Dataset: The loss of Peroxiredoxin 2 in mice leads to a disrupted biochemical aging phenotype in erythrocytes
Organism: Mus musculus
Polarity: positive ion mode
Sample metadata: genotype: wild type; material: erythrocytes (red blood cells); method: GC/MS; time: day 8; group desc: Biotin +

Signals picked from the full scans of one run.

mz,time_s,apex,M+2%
173.4,210,9.5e5,-
189.2,210,8.2e5,-
131.1,210,7.6e5,-
117.1,210,7.5e5,11
58.1,210,6.5e5,-
172.0,210,5.9e5,-
116.1,210,5.7e5,-
114.1,210,5.3e5,-
98.6,210,5.1e5,-
171.1,210,3.7e5,-
115.1,210,3.2e5,-
99.2,210,8.4e5,-
85.1,210,3.9e5,-
129.1,210,3.5e5,-
113.1,211,3.6e6,-
55.1,211,6.7e5,-
56.1,211,1.3e7,-
71.1,211,5.4e6,-
70.1,211,1.8e6,-
54.1,211,7.1e5,-
112.2,212,3.8e5,-
163.0,212,8.2e5,-
151.1,213,2.8e5,-
171.1,213,1.7e6,-
170.3,213,3.9e5,-
172.2,213,4.0e5,-
73.0,214,7.2e7,3
144.1,214,6.0e7,4
158.1,214,1.8e7,4
59.1,214,9.8e6,4
102.1,214,4.3e6,4
70.1,214,4.0e6,-
100.1,214,3.7e6,-
143.0,214,3.5e6,-
57.1,214,1.9e6,-
56.1,214,1.8e6,-
98.1,214,1.7e6,-
157.5,214,1.6e6,-
71.1,214,1.2e6,-
141.6,214,1.1e6,-
84.1,214,9.8e5,-
156.2,214,9.8e5,-
64.6,214,9.4e5,-
156.9,214,9.3e5,-
128.1,214,7.6e5,-
69.1,214,5.8e5,-
116.2,214,5.8e5,-
173.2,214,5.6e5,-
130.1,214,4.4e5,-
85.1,214,4.2e5,-
54.1,214,3.5e5,-
115.1,214,3.4e5,-
87.1,214,3.2e5,-
129.1,214,2.8e5,-
142.3,214,2.2e6,-
58.1,214,2.0e6,-
86.1,214,1.8e6,-
114.1,214,1.5e6,-
55.1,214,1.3e6,-
101.1,214,8.7e5,-
99.1,214,4.3e5,-
68.1,214,4.1e5,-
53.1,214,2.6e5,-
72.0,220,4.3e6,-
87.1,220,3.2e6,-
58.1,220,2.8e6,-
74.1,220,7.4e5,-
71.3,220,4.3e5,-
86.2,220,3.9e5,-
55.1,220,3.4e5,-
129.7,220,9.1e5,-
116.1,220,3.3e5,-
73.0,221,5.7e6,-
130.1,221,3.9e6,3
158.2,221,8.0e5,7
59.1,221,6.8e5,8
280.6,222,4.9e5,-
283.1,222,3.8e5,-
281.1,222,1.5e6,-
282.1,222,5.3e5,-
86.1,222,5.0e5,-
220.0,223,5.8e5,-
189.1,223,3.4e5,-
73.0,223,7.3e6,-
221.1,223,7.1e6,12
263.2,223,8.0e5,-
133.1,223,6.2e5,11
205.2,223,5.9e5,-
175.1,223,4.3e5,-
191.1,223,4.2e5,-
262.2,223,3.1e5,-
131.1,223,2.8e5,-
59.1,223,2.6e5,-
71.1,233,5.1e5,-
58.1,233,1.5e7,-
72.1,233,4.1e6,-
115.1,233,2.5e6,-
69.0,233,1.9e6,-
126.1,233,1.2e6,-
85.2,233,9.6e5,-
100.1,233,7.3e5,-
114.3,233,6.5e5,-
198.2,233,5.7e5,-
70.1,233,5.4e5,-
54.1,233,2.7e5,-
86.1,233,4.0e6,1
56.1,233,1.9e6,-
183.1,233,1.5e6,1
57.2,233,1.1e6,-
78.1,233,5.8e5,-
169.1,233,5.5e5,-
125.5,233,3.1e5,-
105.1,235,2.9e5,-
157.1,238,3.5e5,13
75.0,238,8.4e5,-
129.1,238,3.7e5,-
72.1,242,2.7e6,-
126.1,242,7.1e5,-
71.2,242,4.2e5,-
69.1,242,2.8e5,-
58.1,242,7.8e5,-
86.1,242,6.3e5,-
56.1,242,5.9e5,-
188.1,243,3.1e5,-
145.3,245,4.0e5,-
173.2,245,2.9e5,-
73.0,245,1.8e7,5
147.1,245,1.2e7,9
174.1,245,3.4e6,8
262.2,245,3.0e6,15
151.0,245,2.8e6,9
77.0,245,2.5e6,4
100.0,245,1.7e6,6
72.1,245,1.4e6,-
266.1,245,1.4e6,11
131.1,245,9.8e5,-
221.1,245,8.9e5,14
146.3,245,8.9e5,-
133.1,245,5.3e5,-
76.2,245,5.3e5,-
168.1,245,5.1e5,15
158.0,245,5.0e5,-
59.1,245,4.9e5,-
150.1,245,4.5e5,-
261.4,245,3.8e5,-
115.0,245,3.6e5,-
117.0,245,3.3e5,-
224.1,245,3.1e5,-
58.1,245,2.9e5,-
132.1,245,2.9e5,-
135.0,245,2.9e5,-
71.0,245,2.7e5,-
144.7,245,2.7e5,-
207.1,250,1.2e6,-
208.2,250,3.1e5,-
86.1,254,8.2e5,-
207.1,259,1.0e6,12
130.1,261,5.9e5,-
174.2,261,5.4e5,9
73.0,262,1.8e7,10
147.1,262,1.4e7,7
117.1,262,1.0e7,4
191.1,262,2.9e6,9
190.2,262,1.8e6,-
66.1,262,1.7e6,-
133.1,262,1.1e6,7
116.2,262,9.9e5,-
88.0,262,8.4e5,2
145.6,262,7.3e5,-
131.1,262,7.2e5,-
219.1,262,5.9e5,-
58.1,262,4.7e5,-
71.1,262,4.6e5,-
76.0,262,3.0e5,-
188.2,262,2.8e5,-
189.3,262,2.6e5,-
72.1,262,1.2e6,-
59.1,262,8.4e5,-
146.2,262,7.1e5,-
55.1,262,3.8e5,-
61.0,262,3.0e5,-
115.6,262,2.6e5,-
87.1,262,2.6e5,-
221.1,266,3.7e5,22
73.0,268,1.4e7,5
147.1,268,2.7e6,-
103.0,268,2.4e6,8
192.1,268,1.9e6,11
77.0,268,1.4e6,7
148.1,268,5.8e5,-
272.2,268,4.7e5,-
56.1,268,4.0e5,-
71.3,268,3.9e5,-
242.1,268,3.5e5,13
191.2,268,3.1e5,-
59.1,268,3.1e5,-
146.0,268,2.7e5,-
72.0,269,1.1e6,-
188.2,269,5.5e5,-
100.1,269,4.2e5,-
102.1,269,3.1e5,-
225.1,269,2.6e5,-
147.1,277,1.6e6,9
146.7,279,2.8e5,-
70.1,282,5.3e5,-
188.2,282,4.5e5,-
144.1,282,4.3e5,-
143.1,282,2.0e6,-
56.1,282,3.2e5,-
59.1,282,3.0e5,-
196.6,284,6.0e5,-
86.1,285,1.3e8,-
73.0,285,4.7e7,6
198.1,285,1.5e7,4
77.0,285,1.4e7,-
58.1,285,9.5e6,-
56.1,285,8.9e6,-
72.1,285,8.2e6,-
57.1,285,5.6e6,-
70.1,285,5.5e6,-
127.1,285,3.3e6,7
120.0,285,3.1e6,4
69.0,285,2.4e6,-
71.1,285,2.3e6,-
84.0,285,2.2e6,-
130.1,285,2.1e6,-
78.1,285,1.8e6,-
76.1,285,1.7e6,-
170.1,285,1.6e6,9
59.1,285,1.4e6,-
255.2,285,1.4e6,4
197.2,285,1.3e6,-
55.1,285,1.1e6,-
113.1,285,1.1e6,-
54.1,285,8.8e5,-
63.1,285,8.3e5,-
79.0,285,7.0e5,-
99.1,285,6.8e5,-
143.1,285,6.6e5,-
270.2,285,6.0e5,-
119.3,285,5.3e5,-
100.1,285,4.8e5,-
83.1,285,4.6e5,-
131.2,285,4.4e5,-
68.1,285,4.2e5,-
107.1,285,3.9e5,-
50.4,285,3.7e5,-
149.2,285,3.7e5,-
104.0,285,3.5e5,-
126.2,285,3.4e5,-
97.1,285,3.1e5,-
195.2,285,2.8e5,-
81.0,285,2.6e5,-
85.0,285,1.3e7,-
112.4,285,3.5e5,-
190.2,286,2.7e5,-
116.1,286,3.5e6,5
147.1,286,1.0e6,-
170.1,287,4.6e5,-
67.1,292,9.1e5,-
81.1,292,5.3e5,-
59.1,292,3.7e5,-
54.1,292,2.9e5,-
75.0,292,9.9e5,-
55.1,292,9.0e5,-
82.1,292,7.0e5,-
83.1,292,3.4e5,-
142.5,294,4.5e5,-
72.1,294,4.2e5,-
74.1,294,3.8e5,-
188.2,294,2.8e5,-
73.0,294,2.6e6,-
143.2,294,1.7e6,-
70.0,294,4.5e5,-
73.0,296,2.7e6,-
102.1,296,1.9e6,5
147.1,296,1.4e6,6
188.2,301,3.4e5,-
130.1,301,3.9e5,-
267.0,303,3.2e5,-
72.2,303,3.3e5,-
158.1,306,4.5e5,10
86.1,306,1.2e6,2
72.2,308,2.6e5,-
191.2,308,3.8e5,-
281.1,319,3.0e5,-
90.0,320,3.3e5,-
65.1,320,3.0e5,-
78.1,320,2.9e5,-
91.1,320,2.6e6,-
92.1,320,1.8e6,1
148.2,320,1.0e6,-
105.1,320,3.0e5,7
72.5,320,3.4e5,-
248.2,326,6.9e5,18
225.1,326,6.0e5,9
336.2,326,5.2e5,16
73.0,326,5.8e6,9
221.1,326,2.1e6,13
151.2,326,3.1e5,-
126.1,327,4.6e5,-
56.1,328,2.7e5,-
58.1,328,2.9e5,-
71.1,328,2.7e5,-
224.1,334,3.7e5,-
191.1,334,2.7e5,-
73.0,334,5.7e6,-
221.1,334,2.9e6,14
225.1,334,1.7e6,9
248.1,334,9.1e5,12
207.1,334,7.3e5,-
77.1,334,5.3e5,2
205.1,334,4.6e5,-
100.0,334,3.7e5,-
72.3,334,2.9e5,-
198.1,338,3.4e5,5
73.0,339,3.6e6,-
147.1,339,2.1e6,6
72.2,339,5.4e5,-
77.0,339,4.3e5,-
192.1,339,4.2e5,-
103.1,339,4.0e5,-
151.1,339,3.7e5,-
146.5,339,3.1e5,-
281.1,339,4.0e5,15
211.1,348,6.2e5,7
73.0,350,1.3e6,-
174.2,350,1.2e6,-
147.1,359,2.5e6,7
73.0,359,1.2e6,-
145.9,359,5.0e5,-
189.2,359,1.3e6,12
171.1,359,5.9e5,22
146.3,359,3.4e5,-
74.1,359,3.3e5,-
192.2,362,2.7e5,-
100.1,368,8.0e5,-
72.2,368,2.7e5,-
170.2,369,4.6e5,4
71.8,372,1.0e6,-
293.6,372,3.0e5,-
314.1,372,1.1e7,13
297.9,372,1.1e7,-
283.1,372,6.0e6,14
294.9,372,8.8e5,-
227.1,372,6.9e5,8
105.1,372,6.8e5,-
294.0,372,6.6e5,-
269.1,372,6.2e5,13
209.9,372,4.7e5,-
224.2,372,4.2e5,-
167.1,372,4.1e5,-
102.3,372,4.0e5,-
163.1,372,3.5e5,-
146.0,372,3.2e5,-
188.4,372,2.8e5,-
90.1,372,2.8e5,-
299.1,372,1.1e8,12
73.0,372,4.0e7,6
133.0,372,7.6e6,-
211.0,372,6.6e6,10
207.1,372,5.5e6,-
147.1,372,4.7e6,12
193.0,372,4.4e6,25
191.1,372,4.1e6,-
91.0,372,3.5e6,-
135.0,372,2.5e6,-
92.1,372,2.4e6,-
225.1,372,2.2e6,-
296.4,372,2.2e6,-
59.1,372,1.7e6,-
131.1,372,1.7e6,-
295.7,372,1.7e6,-
115.0,372,1.6e6,-
132.1,372,1.5e6,-
208.1,372,1.4e6,-
205.2,372,1.4e6,-
181.0,372,1.3e6,30
209.1,372,1.2e6,-
119.0,372,1.2e6,-
77.1,372,1.2e6,-
192.1,372,1.1e6,-
189.1,372,1.1e6,-
210.2,372,9.7e5,-
137.0,372,9.5e5,15
206.2,372,9.0e5,-
71.1,372,8.7e5,-
117.0,372,8.7e5,-
282.2,372,8.6e5,-
103.0,372,8.5e5,-
312.3,372,8.3e5,-
151.0,372,8.0e5,14
190.1,372,7.5e5,-
221.1,372,7.1e5,-
121.0,372,6.7e5,30
179.0,372,6.0e5,-
61.1,372,5.5e5,-
177.1,372,5.2e5,-
65.0,372,5.1e5,-
164.9,372,4.9e5,-
